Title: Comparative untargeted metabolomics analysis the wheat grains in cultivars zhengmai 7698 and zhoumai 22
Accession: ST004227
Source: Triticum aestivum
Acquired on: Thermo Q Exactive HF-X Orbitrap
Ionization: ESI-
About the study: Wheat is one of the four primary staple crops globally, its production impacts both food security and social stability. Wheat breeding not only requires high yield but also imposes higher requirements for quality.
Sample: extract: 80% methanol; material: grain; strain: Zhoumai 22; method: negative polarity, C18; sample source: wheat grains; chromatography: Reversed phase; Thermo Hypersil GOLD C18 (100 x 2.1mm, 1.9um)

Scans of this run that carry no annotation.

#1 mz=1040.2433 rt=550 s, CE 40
711.5352:317 486.8230:115 460.3603:121 301.0025:999 300.9613:209 168.0860:98 112.9857:204 99.9279:98

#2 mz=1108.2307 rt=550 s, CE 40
709.8394:291 374.9725:135 300.9843:999 112.9854:229

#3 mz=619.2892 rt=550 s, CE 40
619.2944:999 514.0676:131 309.0786:118 303.2361:228 300.9901:480 241.0148:147 159.2044:129 152.9967:350 92.9816:128 78.9587:294

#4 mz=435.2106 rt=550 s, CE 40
435.2093:999 300.9701:38 221.7642:48 221.7429:58 205.1604:60 167.0891:114 154.9994:157 154.0000:92 152.9947:320 78.9579:201

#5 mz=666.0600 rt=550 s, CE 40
666.0594:999 499.3018:61 484.1406:55 301.0161:142 300.9732:229 193.0668:65 184.0394:288 184.0250:75 163.2104:69

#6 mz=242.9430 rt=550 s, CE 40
213.8546:95 174.9554:999 146.9603:740 118.9651:145

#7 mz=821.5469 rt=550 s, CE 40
635.0243:105 561.9956:114 446.2203:106 300.9806:307 215.1661:999 183.0645:94 173.0915:93 95.1325:103 76.9491:101

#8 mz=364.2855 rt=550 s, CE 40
364.2873:999 300.9881:255 296.2318:176 227.9675:35 159.9793:69 131.9845:32 102.0549:447 100.0756:51 84.0443:42 58.0286:36

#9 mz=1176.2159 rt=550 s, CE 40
1051.9706:170 709.9041:285 300.9808:999 127.9642:157 112.9855:237

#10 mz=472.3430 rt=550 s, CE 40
472.3436:999 436.9072:64 428.3599:221 411.3313:61 300.9828:123 221.7525:111 214.1209:75 214.0800:383 214.0399:185 109.0658:126

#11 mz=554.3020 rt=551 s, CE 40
504.3103:999 301.0125:42 300.9728:61 279.2332:980 224.0719:80 152.9962:43 78.9579:137

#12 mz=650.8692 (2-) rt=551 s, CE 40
992.3713:332 711.6646:372 711.5366:419 553.9800:294 446.1857:319 301.0157:623 300.9731:999 174.9558:318 130.9429:539 115.9192:889

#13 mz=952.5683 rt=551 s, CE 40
810.6281:94 715.2012:364 433.2387:114 301.0232:116 300.9819:999 214.8603:113 174.9993:79 152.9952:399 78.9584:144

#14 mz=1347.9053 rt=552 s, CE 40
711.2989:394 518.8160:257 301.0056:999 279.2320:444 235.7420:242 234.9370:241 144.1747:231

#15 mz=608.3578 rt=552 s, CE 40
504.3138:144 422.8173:104 300.9958:619 89.0233:999

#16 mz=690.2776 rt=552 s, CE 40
665.9582:160 582.4677:186 522.0395:144 300.9879:999 255.2347:199 123.9276:135 90.9783:139 53.0372:130

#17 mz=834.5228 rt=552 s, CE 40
746.7037:272 353.0776:217 300.9917:999 300.9314:249 295.1697:240 221.7491:467 182.0339:234 180.9989:233 93.9458:229 77.9547:205

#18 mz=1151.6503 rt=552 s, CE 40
713.3831:220 504.3175:101 460.8125:101 300.9850:999 287.9415:85 283.0254:90 279.2394:136 222.8750:84 114.1504:85 112.9844:689

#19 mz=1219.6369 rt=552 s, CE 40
948.0026:68 714.3538:237 301.0074:485 300.9645:205 269.9648:75 180.9717:179 135.9243:57 112.9845:999

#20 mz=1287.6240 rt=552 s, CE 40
1188.4758:100 715.4444:342 636.3516:89 485.2183:90 449.3158:98 301.0136:529 300.9703:604 248.9599:248 180.9726:171 112.9844:999

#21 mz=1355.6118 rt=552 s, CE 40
765.2492:75 716.7163:248 433.4373:70 316.9469:83 300.9968:999 294.0114:81 248.9607:209 180.9723:118 137.1580:75 112.9841:388

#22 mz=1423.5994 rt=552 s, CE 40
716.6437:179 301.0527:140 300.9977:999 300.9477:209 248.9606:191 213.8992:241 213.8773:592 213.8571:611 213.8376:250 112.9840:386

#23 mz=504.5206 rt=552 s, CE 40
279.2330:999 224.0690:89 78.9579:141

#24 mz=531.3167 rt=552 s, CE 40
531.3206:309 487.4548:276 301.0006:999 281.2503:225 279.2337:553 200.9436:127 159.1465:133 113.0235:149 61.9918:118

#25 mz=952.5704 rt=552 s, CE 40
933.6332:368 710.0610:308 433.2426:400 301.0135:619 300.9615:775 226.0949:325 221.7504:561 152.9972:999 83.8901:320 78.9583:649

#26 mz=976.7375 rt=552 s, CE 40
976.7416:746 300.9979:577 300.9529:110 279.2325:999 255.2325:406 213.9092:139 213.8850:400 213.8650:523 213.8452:279 78.9586:298

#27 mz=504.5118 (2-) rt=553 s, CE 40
279.2330:999 224.0691:84 78.9579:106

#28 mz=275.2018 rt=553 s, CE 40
275.2018:999 254.9896:67 231.2158:43 226.9955:43 214.9945:34 206.9887:46 178.9946:35 157.8781:24

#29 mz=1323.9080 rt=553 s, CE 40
1319.9025:115 1316.1190:121 1211.2540:124 744.5513:125 710.5214:196 646.5245:124 624.2022:120 504.3068:125 300.9887:999 279.2335:173

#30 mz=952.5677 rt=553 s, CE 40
786.5361:232 433.2404:300 300.9959:999 152.9971:530 130.9846:173 126.1479:164 86.9813:237 78.9583:289

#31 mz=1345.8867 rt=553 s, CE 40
960.5104:156 504.3078:196 301.0172:212 300.9782:344 297.9065:126 279.2319:348 254.2085:132 237.2925:130 214.1971:938 214.1707:999

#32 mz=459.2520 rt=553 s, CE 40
459.2509:348 300.9911:52 279.2330:999 214.1789:105 179.0125:51 78.9585:55

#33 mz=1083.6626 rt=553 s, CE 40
504.3091:999 386.4027:100 338.8659:87 300.9998:209 279.2332:748 161.7953:78 78.9584:92

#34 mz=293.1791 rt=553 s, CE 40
293.1794:999 96.9590:699

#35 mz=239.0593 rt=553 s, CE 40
223.0280:999 223.0047:45 91.0209:72 74.9896:54

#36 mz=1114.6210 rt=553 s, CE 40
786.5524:144 710.2180:216 710.0965:295 595.2979:280 563.1757:154 329.9724:149 300.9972:999 279.2324:167 152.9958:199 88.9297:145

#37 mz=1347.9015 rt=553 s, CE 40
710.8871:285 504.3042:165 414.9041:181 300.9839:999 279.2333:201 151.8755:161

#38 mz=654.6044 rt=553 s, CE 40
654.6047:926 468.3883:159 355.3256:182 309.3213:320 300.9912:999 265.7106:129

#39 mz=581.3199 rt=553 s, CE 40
581.3214:105 300.9865:256 283.0819:75 223.0323:108 221.7657:126 221.7440:205 217.9524:91 152.9961:139 65.9697:70 61.9872:999

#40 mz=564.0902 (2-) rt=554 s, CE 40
504.3099:999 300.9956:55 279.2329:947 224.0688:85 78.9578:85

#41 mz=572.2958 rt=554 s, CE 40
504.3103:949 301.0222:71 300.9811:302 279.2329:999 224.0722:103 168.0438:47 152.9954:50 78.9579:232

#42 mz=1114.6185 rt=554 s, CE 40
711.8999:223 595.2993:350 301.0308:229 300.9843:999 279.2366:193 213.8963:324 213.8747:788 213.8547:638 213.8307:295 152.9964:147

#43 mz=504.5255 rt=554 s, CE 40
279.2329:999 224.0691:88 78.9578:138

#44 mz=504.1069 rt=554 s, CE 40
279.2329:999 224.0688:91 78.9578:154

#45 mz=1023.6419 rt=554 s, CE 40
544.1339:155 515.3669:178 504.3114:999 301.0356:254 300.9767:683 279.2320:800 221.7525:357 210.8895:145 95.9574:122 78.9580:176

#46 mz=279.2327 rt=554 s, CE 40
279.3280:6 279.2329:999 279.2007:38 279.1850:36 279.1625:8 279.1404:5

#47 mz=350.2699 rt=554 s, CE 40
350.2703:801 88.0392:999

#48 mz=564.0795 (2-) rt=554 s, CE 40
504.3100:771 279.2329:999 224.0692:87 214.5441:72 78.9580:79

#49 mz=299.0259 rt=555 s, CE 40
299.0259:999 282.9950:545 278.9892:83 266.9641:174 238.9979:88 216.1941:110 208.9771:60 152.9689:60 150.9882:219 79.9569:56

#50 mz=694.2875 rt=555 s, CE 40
592.4703:262 537.9053:277 501.5764:244 301.0110:999 300.9666:830 174.9572:330 75.0624:251 59.0804:209

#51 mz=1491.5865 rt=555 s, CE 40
1086.4626:202 962.5343:213 360.2095:212 331.6616:189 316.9504:245 301.0009:340 248.9595:325 216.2221:643 216.1956:999 112.9843:541

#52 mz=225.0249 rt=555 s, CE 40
218.0706:96 213.8976:90 213.8757:177 213.8557:165 208.9758:999 204.9900:225 151.0074:82 89.0240:107 78.9586:89 74.9897:171

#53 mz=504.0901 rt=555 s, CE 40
279.2330:999 224.0691:83 78.9579:148

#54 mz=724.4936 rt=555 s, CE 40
301.0394:408 300.9768:999 300.9131:432 265.2190:369 248.1378:317 221.7676:270 221.7456:547

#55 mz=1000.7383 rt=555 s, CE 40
1000.7392:632 792.2006:54 738.5251:65 301.0103:126 300.9691:115 279.2329:999 214.2401:559 214.2144:159 152.9965:71 78.9584:167

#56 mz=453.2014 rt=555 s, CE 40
316.9473:44 256.2360:55 248.9605:377 223.1499:46 215.1960:71 206.0577:45 180.9724:222 112.9845:999

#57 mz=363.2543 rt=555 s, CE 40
363.2542:999 322.9977:52 302.9904:37 301.0088:45 295.2309:60 226.9656:103 214.8431:226 158.9778:260 130.9826:105 114.9887:51

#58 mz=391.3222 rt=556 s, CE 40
391.3224:999 371.0141:20 350.9919:22 331.0038:18 301.0048:67 266.9863:20 214.8536:67 214.8178:105 214.7881:28

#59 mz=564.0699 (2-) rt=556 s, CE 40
504.3104:797 279.2332:999 224.0688:87 216.2793:54 78.9579:81

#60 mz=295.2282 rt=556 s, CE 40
295.2317:999 274.9978:59 249.2252:72 226.9683:91 178.9937:56 158.9778:523 130.9826:279 114.9886:93 98.9557:224 96.9595:69
